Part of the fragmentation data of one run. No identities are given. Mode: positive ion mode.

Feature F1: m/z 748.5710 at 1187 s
183.9825 (100), 184.9697 (26), 185.9980 (11), 468.3919 (17)
480.3488 (17), 486.3797 (33), 498.3848 (58), 568.5481 (6)
586.5861 (7), 593.6703 (6), 706.7092 (7), 712.5743 (4)
729.7450 (7), 730.6654 (31)

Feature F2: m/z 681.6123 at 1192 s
338.2820 (100), 339.2693 (10), 356.2826 (6), 366.2691 (6)
380.2922 (5), 397.3463 (22), 622.6093 (5), 645.7141 (5)
662.6772 (7), 663.6872 (28)

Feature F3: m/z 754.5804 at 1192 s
184.0728 (100), 326.3409 (6), 574.5221 (4), 613.5145 (5)
704.6533 (5), 718.6746 (6), 722.6644 (14), 736.6805 (35)

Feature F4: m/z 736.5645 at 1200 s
184.0542 (12), 259.2212 (6), 276.2823 (8), 280.3005 (8)
368.4536 (40), 369.4277 (18), 394.3560 (9), 454.4368 (37)
455.4260 (6), 472.4312 (76), 473.4471 (11), 482.4348 (31)
483.4911 (6), 500.4837 (95), 501.4883 (17), 538.5865 (62)
556.5652 (100), 558.5715 (22), 574.5630 (43), 718.6999 (11)

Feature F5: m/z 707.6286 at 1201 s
166.0152 (18), 366.3163 (100), 367.3857 (15), 377.3328 (17)
378.3281 (9), 384.2812 (6), 395.4355 (10), 406.3553 (9)
425.4182 (20), 426.4647 (4), 566.6190 (5), 689.6579 (19)

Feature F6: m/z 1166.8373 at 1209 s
592.3557 (4), 625.3671 (7), 643.3975 (53), 657.4048 (4)
661.4005 (100), 675.4109 (7), 1148.8711 (22)

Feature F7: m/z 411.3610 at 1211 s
157.1202 (10), 163.0971 (9), 175.0244 (6), 253.1698 (4)
271.2245 (6), 273.1978 (6), 275.2855 (12), 313.2378 (4)
341.3001 (6), 393.2983 (100), 394.2804 (10)

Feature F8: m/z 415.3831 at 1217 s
97.0843 (7), 109.0708 (6), 242.1985 (6), 255.1606 (5)
256.1948 (6), 284.2184 (5), 298.2384 (7), 395.4411 (4)
396.3788 (100), 397.3932 (59)

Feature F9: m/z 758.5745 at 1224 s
183.9911 (13), 188.0215 (5), 205.9908 (100), 456.2484 (6)
530.4310 (7), 535.4929 (6), 589.5352 (8), 603.5545 (5)
739.6885 (6), 740.6697 (17)

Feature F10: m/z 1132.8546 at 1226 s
558.3822 (6), 591.4052 (5), 609.4334 (47), 627.4620 (100)
1001.9890 (5), 1114.9564 (25)

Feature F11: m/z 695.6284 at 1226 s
338.3365 (5), 366.3103 (100), 367.3634 (8), 384.3710 (6)
394.3456 (11), 425.4066 (23), 636.5971 (4), 676.6814 (12)
677.6733 (33)

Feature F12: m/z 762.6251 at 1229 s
184.0316 (11), 480.4500 (34), 482.4661 (35), 498.4429 (71)
499.4760 (9), 500.4594 (100), 501.4238 (12), 607.6599 (4)
720.7572 (8), 743.7491 (6), 744.7558 (12)

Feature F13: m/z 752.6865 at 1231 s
425.3856 (16), 495.4236 (8), 717.7182 (30), 734.9658 (14)
735.7221 (100)

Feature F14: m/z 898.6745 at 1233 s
232.0850 (5), 336.1454 (100), 354.1718 (45), 880.7615 (17)

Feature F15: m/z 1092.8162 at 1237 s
1091.8184 (12), 1092.1990 (1), 1092.2924 (1), 1092.3927 (1)
1092.8160 (100), 1093.2279 (1)

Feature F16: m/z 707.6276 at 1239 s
184.0229 (2), 352.2570 (2), 366.3006 (29), 367.2931 (3)
384.3265 (1), 425.3753 (6), 552.5743 (3), 648.6331 (1)
688.6746 (2), 689.6731 (4), 707.6295 (100)

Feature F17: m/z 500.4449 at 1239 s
163.0336 (7), 191.0796 (11), 231.1505 (6), 273.1534 (5)
290.2564 (5), 447.3569 (6), 455.4223 (26), 464.4517 (10)
465.4843 (7), 482.3915 (100), 483.4290 (14)

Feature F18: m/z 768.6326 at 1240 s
184.0732 (14), 236.1490 (4), 454.3524 (4), 482.3839 (5)
487.3745 (2), 500.3942 (42), 504.3893 (10), 736.6077 (7)
768.6364 (100)

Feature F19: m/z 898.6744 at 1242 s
232.1128 (5), 336.1895 (100), 354.1817 (45), 607.4042 (7)
880.7679 (24)

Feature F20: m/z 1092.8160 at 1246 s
1092.1636 (28), 1092.9187 (100)

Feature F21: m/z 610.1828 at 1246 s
147.0655 (11), 149.0447 (15), 221.0842 (42), 239.0946 (7)
266.9988 (27), 281.0507 (30), 285.0091 (22), 299.0613 (11)
326.9653 (6), 355.0695 (100), 356.0700 (9), 400.9843 (21)
415.0361 (10)

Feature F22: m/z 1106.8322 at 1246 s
101.0594 (1), 1106.8331 (100)

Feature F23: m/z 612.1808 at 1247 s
147.0655 (11), 149.0447 (16), 221.0843 (36), 222.0847 (12)
223.0806 (15), 239.0947 (6), 266.9987 (16), 267.9993 (6)
268.9961 (12), 281.0507 (19), 282.0514 (8), 283.0478 (16)
285.0093 (13), 286.0092 (5), 287.0066 (9), 299.0618 (7)
301.0583 (6), 355.0697 (61), 356.0705 (39), 357.0675 (100)
400.9839 (6), 401.9844 (6), 402.9824 (20), 415.0364 (4)
417.0345 (13)

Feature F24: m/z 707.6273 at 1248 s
183.9947 (5), 338.2516 (6), 366.3226 (100), 367.2961 (17)
384.3048 (5), 425.3994 (22), 426.4247 (4), 552.5834 (8)
566.5920 (4), 648.6694 (4), 689.7135 (9)

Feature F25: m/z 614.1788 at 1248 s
147.0654 (10), 149.0446 (11), 151.0411 (7), 221.0841 (26)
222.0845 (13), 223.0806 (28), 224.0816 (6), 266.9992 (8)
267.9988 (6), 268.9956 (18), 269.9959 (6), 281.0506 (10)
282.0511 (8), 283.0477 (21), 284.0484 (7), 285.0088 (7)
287.0058 (13), 301.0581 (10), 355.0696 (21), 356.0703 (26)
357.0672 (100), 358.0675 (47), 359.0648 (62), 402.9817 (12)
403.9808 (7), 404.9796 (14), 417.0345 (7), 419.0323 (9)

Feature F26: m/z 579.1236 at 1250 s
221.0379 (18), 222.0527 (10), 223.0287 (13), 280.9986 (9)
283.0339 (7), 312.3250 (6), 315.1365 (5), 355.1392 (19)
356.1225 (10), 356.9955 (27), 415.0303 (5), 416.1329 (6)
417.0534 (35), 491.1049 (12), 542.5469 (4), 543.5837 (6)
559.8513 (8), 560.5120 (100), 561.6390 (40)

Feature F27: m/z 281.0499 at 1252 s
136.9677 (14), 167.1913 (5), 183.0507 (6), 203.1978 (16)
225.1483 (17), 239.1114 (8), 245.2715 (54), 246.2698 (15)
249.0194 (10), 263.2433 (100), 264.1767 (8)

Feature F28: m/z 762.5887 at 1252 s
184.0080 (100), 185.0137 (23), 185.9980 (7), 480.4150 (4)
498.4335 (10), 500.4087 (9), 744.7173 (6)

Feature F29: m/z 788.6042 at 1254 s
183.9726 (100), 184.9730 (26), 185.9795 (10), 770.8290 (7)

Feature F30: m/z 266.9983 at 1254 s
71.0781 (12), 117.0459 (9), 127.0967 (10), 136.1594 (23)
137.1237 (16), 166.0723 (16), 185.1631 (21), 200.9465 (5)
211.0533 (31), 223.0305 (11), 224.1032 (18), 231.1605 (30)
239.1607 (7), 241.0920 (13), 249.2264 (100)

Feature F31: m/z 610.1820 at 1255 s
147.0654 (8), 149.0446 (10), 221.0841 (33), 239.0946 (6)
266.9987 (18), 281.0506 (24), 285.0090 (13), 299.0612 (9)
355.0694 (100), 400.9842 (15), 415.0359 (10)

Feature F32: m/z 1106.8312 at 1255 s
1106.1777 (59), 1106.9827 (100)

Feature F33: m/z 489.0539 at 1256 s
147.0654 (13), 149.0446 (15), 236.1489 (12), 400.9839 (100)
418.9944 (18), 470.3835 (6)

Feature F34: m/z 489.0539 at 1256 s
401.0023 (100), 402.0252 (5), 470.5310 (45), 471.4763 (41)

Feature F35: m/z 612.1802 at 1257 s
147.0654 (11), 149.0446 (13), 221.0841 (35), 222.0846 (9)
223.0806 (15), 239.0946 (7), 266.9987 (17), 267.9989 (6)
268.9957 (13), 281.0505 (19), 282.0506 (8), 283.0477 (17)
285.0089 (12), 286.0098 (4), 287.0061 (9), 299.0612 (6)
301.0581 (6), 355.0694 (60), 356.0701 (36), 357.0672 (100)
400.9834 (5), 401.9837 (5), 402.9821 (18), 417.0343 (11)

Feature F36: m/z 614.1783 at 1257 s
147.0656 (10), 149.0446 (14), 221.0840 (26), 222.0847 (12)
223.0802 (26), 241.0915 (6), 266.9991 (10), 267.9984 (7)
268.9955 (18), 270.9934 (6), 281.0501 (11), 282.0503 (8)
283.0478 (26), 284.0484 (6), 285.0080 (8), 285.0453 (7)
287.0062 (13), 301.0583 (9), 355.0693 (22), 356.0698 (26)
357.0673 (100), 358.0671 (46), 359.0653 (62), 402.9829 (10)
403.9826 (9), 404.9795 (15), 417.0348 (8), 419.0315 (9)

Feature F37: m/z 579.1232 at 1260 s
221.1194 (7), 223.1157 (5), 265.3188 (7), 273.2908 (7)
281.1330 (9), 283.1869 (6), 294.3528 (5), 308.3296 (15)
328.3271 (7), 357.1667 (11), 417.0135 (25), 490.9794 (5)
510.4769 (4), 519.5989 (5), 523.4828 (6), 533.5800 (10)
543.5147 (8), 550.7717 (5), 560.5959 (100), 561.5115 (74)
562.4807 (10)

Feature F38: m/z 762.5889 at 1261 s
184.0090 (100), 185.0083 (23), 186.0299 (10), 500.4411 (5)
502.5372 (9), 744.6779 (7)

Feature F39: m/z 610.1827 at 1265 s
147.0654 (11), 149.0446 (12), 221.0840 (39), 239.0943 (7)
266.9987 (25), 281.0505 (28), 285.0090 (19), 299.0612 (12)
326.9651 (5), 355.0694 (100), 400.9841 (20), 415.0361 (10)

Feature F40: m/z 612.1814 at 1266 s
147.0655 (14), 149.0446 (22), 221.0840 (47), 222.0843 (11)
223.0803 (17), 239.0945 (7), 266.9984 (20), 267.9987 (8)
268.9956 (19), 281.0504 (23), 282.0511 (11), 283.0479 (18)
285.0090 (18), 286.0093 (6), 287.0062 (13), 299.0602 (9)
301.0587 (7), 328.9622 (5), 355.0692 (61), 356.0698 (39)
357.0670 (100), 400.9815 (7), 401.9844 (8), 402.9815 (23)
417.0344 (13)

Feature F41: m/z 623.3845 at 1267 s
511.3216 (12), 567.3513 (100), 605.5942 (6), 606.5905 (18)

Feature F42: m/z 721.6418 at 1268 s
184.0357 (23), 352.3282 (7), 366.3399 (4), 380.3553 (100)
381.3433 (8), 398.3387 (5), 439.4421 (22), 566.6042 (7)
662.6897 (4), 703.7180 (6)

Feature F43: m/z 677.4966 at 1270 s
136.0615 (19), 151.0611 (100)

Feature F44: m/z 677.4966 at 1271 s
150.9618 (100), 536.5452 (4), 658.6552 (12), 659.6335 (16)

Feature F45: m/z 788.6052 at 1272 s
183.9626 (100), 184.9620 (28), 185.9660 (9), 564.4943 (6)
770.6964 (8)

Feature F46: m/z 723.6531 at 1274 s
380.4688 (94), 381.4302 (100), 382.4324 (7), 398.4100 (5)
399.4430 (6), 411.4755 (4), 439.5234 (17), 440.5406 (25)
663.7844 (7)

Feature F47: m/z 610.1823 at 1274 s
147.0655 (10), 149.0446 (13), 221.0841 (37), 239.0945 (7)
266.9987 (22), 281.0505 (27), 285.0090 (17), 299.0612 (10)
326.9653 (5), 355.0694 (100), 400.9841 (19), 415.0357 (10)

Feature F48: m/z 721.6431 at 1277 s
380.3410 (100), 381.3455 (19), 398.3745 (5), 439.4387 (21)
440.4164 (5), 662.5961 (4)

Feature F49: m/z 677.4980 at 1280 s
150.9905 (100), 379.4054 (5), 397.3846 (5), 536.6392 (5)
658.6072 (13), 659.6252 (35)

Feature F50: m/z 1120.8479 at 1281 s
143.0702 (1), 1120.8467 (100)

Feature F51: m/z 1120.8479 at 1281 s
1120.2954 (100), 1121.0208 (94)

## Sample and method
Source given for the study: soil microbial community
Mass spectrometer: LTQ Orbitrap Velos Pro
Time: 10 min after wet-up
Treatment: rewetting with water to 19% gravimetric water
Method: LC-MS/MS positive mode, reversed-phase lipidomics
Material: arid grassland soil
Dataset: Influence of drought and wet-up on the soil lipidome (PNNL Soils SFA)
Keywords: soil lipidomics, drought, wet-up
